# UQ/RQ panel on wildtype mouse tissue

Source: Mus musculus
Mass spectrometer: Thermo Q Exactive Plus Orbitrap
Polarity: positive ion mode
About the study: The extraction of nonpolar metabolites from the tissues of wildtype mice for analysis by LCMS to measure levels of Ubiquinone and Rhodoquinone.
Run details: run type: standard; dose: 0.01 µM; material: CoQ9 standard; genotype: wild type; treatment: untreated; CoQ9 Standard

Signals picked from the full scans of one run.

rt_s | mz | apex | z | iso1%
375 | 751.5 | 1.6e4 | - | -
375 | 773.6 | 1.4e4 | - | -
375 | 878.7 | 1.2e4 | - | -
375 | 829.6 | 1.2e4 | - | -
375 | 930.7 | 1.1e4 | - | -
375 | 965.7 | 1.0e4 | - | -
375 | 836.6 | 1.0e4 | - | -
375 | 952.7 | 9.5e3 | - | -
375 | 632.8 | 8.9e3 | - | -
375 | 794.6 | 8.9e3 | - | -
376 | 697.6 | 1.4e4 | - | -
376 | 637.6 | 1.1e4 | - | -
376 | 656.5 | 9.7e3 | - | -
377 | 771.6 | 9.5e3 | - | -
378 | 654.6 | 2.6e4 | - | -
378 | 683.6 | 1.1e4 | - | -
378 | 694.6 | 2.3e4 | - | -
378 | 631.5 | 1.9e4 | - | -
378 | 700.5 | 1.1e4 | - | -
379 | 670.6 | 2.6e4 | - | -
379 | 636.6 | 2.6e4 | 1 | 47
379 | 752.5 | 2.1e4 | - | -
379 | 624.6 | 1.9e4 | - | -
379 | 659.5 | 1.7e4 | - | -
379 | 618.6 | 1.7e4 | 1 | 37
379 | 641.6 | 5.4e4 | - | -
379 | 655.6 | 1.4e4 | - | -
379 | 656.5 | 1.0e4 | - | -
380 | 694.6 | 2.4e4 | - | -
381 | 757.6 | 1.2e4 | - | -
381 | 782.7 | 1.0e4 | - | -
381 | 771.6 | 9.4e3 | - | -
381 | 948.7 | 9.1e3 | - | -
382 | 645.5 | 2.0e4 | - | -
382 | 857.7 | 1.9e4 | - | -
382 | 657.5 | 1.8e4 | - | -
382 | 773.6 | 1.7e4 | - | -
382 | 688.5 | 1.7e4 | - | -
382 | 646.8 | 1.5e4 | - | -
382 | 888.7 | 1.3e4 | - | -
382 | 714.7 | 1.3e4 | - | -
382 | 763.6 | 1.1e4 | 1 | 77
382 | 851.6 | 1.1e4 | - | -
382 | 846.6 | 1.1e4 | - | -
382 | 971.7 | 1.0e4 | - | -
382 | 609.6 | 9.8e3 | - | -
382 | 631.6 | 9.1e3 | - | -
383 | 847.6 | 1.1e4 | - | -
383 | 729.4 | 9.1e3 | - | -
383 | 817.5 | 9.0e3 | - | -
383 | 766.7 | 1.4e4 | - | -
384 | 670.6 | 2.4e4 | - | -
384 | 750.5 | 1.7e4 | - | -
384 | 753.5 | 1.4e4 | - | -
384 | 877.7 | 9.5e3 | - | -
384 | 636.6 | 2.7e4 | 1 | 49
384 | 652.6 | 1.3e4 | - | -
384 | 601.5 | 1.3e4 | 1 | 56
384 | 656.5 | 1.2e4 | - | -
385 | 613.6 | 3.3e4 | - | -
385 | 695.6 | 1.2e4 | - | -
385 | 765.5 | 8.8e3 | - | -
385 | 849.6 | 8.6e3 | - | -
386 | 683.6 | 1.3e4 | - | -
386 | 705.5 | 1.2e4 | - | -
386 | 654.6 | 2.7e4 | - | -
386 | 628.5 | 2.3e4 | - | -
386 | 659.5 | 1.6e4 | - | -
387 | 657.5 | 1.7e4 | - | -
387 | 687.4 | 2.6e4 | 1 | 55
387 | 624.6 | 1.9e4 | - | -
387 | 877.7 | 1.2e4 | 1 | 71
387 | 661.5 | 1.1e4 | - | -
387 | 700.5 | 8.9e3 | - | -
387 | 791.6 | 8.7e3 | - | -
388 | 798.7 | 8.6e3 | - | -
389 | 664.7 | 2.3e4 | - | -
389 | 670.6 | 2.0e4 | - | -
389 | 662.7 | 1.3e4 | - | -
389 | 771.6 | 1.3e4 | - | -
389 | 730.7 | 1.2e4 | - | -
389 | 757.5 | 1.1e4 | - | -
389 | 959.7 | 1.0e4 | - | -
389 | 626.6 | 1.1e4 | - | -
389 | 780.6 | 1.1e4 | - | -
389 | 637.6 | 1.1e4 | - | -
389 | 975.8 | 1.0e4 | - | -
390 | 657.5 | 1.7e4 | - | -
390 | 687.4 | 2.9e4 | - | -
390 | 628.5 | 2.3e4 | - | -
390 | 646.8 | 1.6e4 | - | -
390 | 844.7 | 8.8e3 | - | -
391 | 714.7 | 1.3e4 | - | -
391 | 656.5 | 1.0e4 | - | -
392 | 857.7 | 2.1e4 | - | -
392 | 839.6 | 1.5e4 | - | -
392 | 957.7 | 1.0e4 | - | -
392 | 853.7 | 9.9e3 | - | -
392 | 624.6 | 2.0e4 | 1 | 43
392 | 688.5 | 1.6e4 | - | -
393 | 841.7 | 2.3e4 | - | -
393 | 766.7 | 1.7e4 | - | -
394 | 769.6 | 1.1e4 | - | -
394 | 666.8 | 8.9e3 | - | -
394 | 611.5 | 2.6e4 | - | -
395 | 636.6 | 2.8e4 | 1 | 50
395 | 628.5 | 2.0e4 | - | -
395 | 646.8 | 1.5e4 | - | -
395 | 698.8 | 1.4e4 | - | -
395 | 851.6 | 1.2e4 | - | -
395 | 850.7 | 1.1e4 | - | -
395 | 826.6 | 9.4e3 | - | -
395 | 619.6 | 9.0e3 | - | -
396 | 626.6 | 9.2e3 | - | -
397 | 667.6 | 4.1e4 | - | -
397 | 750.5 | 2.0e4 | - | -
397 | 682.6 | 3.5e4 | - | -
397 | 694.6 | 2.5e4 | - | -
397 | 700.6 | 8.7e3 | - | -
398 | 618.6 | 2.0e4 | - | -
398 | 657.5 | 1.6e4 | - | -
398 | 659.5 | 1.4e4 | - | -
398 | 864.7 | 1.3e4 | - | -
398 | 952.7 | 1.1e4 | - | -
399 | 631.6 | 1.1e4 | - | -
399 | 652.6 | 1.9e4 | - | -
399 | 624.6 | 1.9e4 | - | -
399 | 646.7 | 1.7e4 | - | -
400 | 703.4 | 4.4e4 | - | -
400 | 683.6 | 1.9e4 | - | -
400 | 750.6 | 1.7e4 | - | -
400 | 773.6 | 1.6e4 | - | -
400 | 656.5 | 1.2e4 | - | -
400 | 771.6 | 9.3e3 | - | -
400 | 857.7 | 1.9e4 | - | -
400 | 600.6 | 1.8e4 | - | -
400 | 970.7 | 9.6e3 | - | -
400 | 874.8 | 9.3e3 | - | -
401 | 605.4 | 1.9e4 | - | -
402 | 615.6 | 5.2e4 | - | -
402 | 652.6 | 2.1e4 | 1 | 43
402 | 618.6 | 1.9e4 | 1 | 50
402 | 622.6 | 9.6e3 | - | -
402 | 629.5 | 1.8e4 | - | -
402 | 657.5 | 1.7e4 | - | -
402 | 659.5 | 1.4e4 | - | -
402 | 714.7 | 1.3e4 | - | -
402 | 662.7 | 1.3e4 | - | -
402 | 900.7 | 1.1e4 | - | -
402 | 771.6 | 1.0e4 | - | -
402 | 849.6 | 9.5e3 | - | -
403 | 682.7 | 2.9e4 | - | -
403 | 782.7 | 1.2e4 | - | -
403 | 757.6 | 1.1e4 | - | -
403 | 628.5 | 2.1e4 | - | -
403 | 653.6 | 1.1e4 | - | -
404 | 698.7 | 3.1e4 | 1 | 17
404 | 661.5 | 1.1e4 | - | -
404 | 846.6 | 8.9e3 | - | -
405 | 877.7 | 1.2e4 | - | -
405 | 613.5 | 1.7e4 | - | -
406 | 618.6 | 1.4e4 | - | -
407 | 857.6 | 1.4e4 | - | -
408 | 971.7 | 1.1e4 | - | -
408 | 704.5 | 9.9e3 | - | -
409 | 857.7 | 1.6e4 | - | -
409 | 689.5 | 1.2e4 | - | -
409 | 888.7 | 1.1e4 | - | -
409 | 771.6 | 1.0e4 | - | -
410 | 610.6 | 2.8e4 | 1 | 42
410 | 657.5 | 1.9e4 | - | -
410 | 827.6 | 1.6e4 | - | -
410 | 656.5 | 1.2e4 | - | -
410 | 662.7 | 1.1e4 | - | -
410 | 633.6 | 9.8e3 | - | -
410 | 629.5 | 2.0e4 | - | -
410 | 639.6 | 1.7e4 | - | -
410 | 605.4 | 1.6e4 | - | -
411 | 641.6 | 1.2e4 | - | -
411 | 833.6 | 1.1e4 | - | -
413 | 851.6 | 1.2e4 | 1 | 62
413 | 782.7 | 1.0e4 | - | -
413 | 631.6 | 9.3e3 | - | -
413 | 641.6 | 9.1e3 | - | -
413 | 900.7 | 9.0e3 | - | -
413 | 643.5 | 8.9e3 | - | -
413 | 826.6 | 8.6e3 | - | -
415 | 857.6 | 1.6e4 | - | -
415 | 646.8 | 1.5e4 | - | -
415 | 698.8 | 1.4e4 | - | -
415 | 948.7 | 1.2e4 | - | -
415 | 639.6 | 1.0e4 | - | -
415 | 700.5 | 1.0e4 | - | -
415 | 657.5 | 1.6e4 | - | -
415 | 845.6 | 9.3e3 | - | -
415 | 817.6 | 8.6e3 | - | -
416 | 874.8 | 9.7e3 | - | -
416 | 628.5 | 2.7e4 | - | -
416 | 610.6 | 2.5e4 | - | -
416 | 630.8 | 2.0e4 | - | -
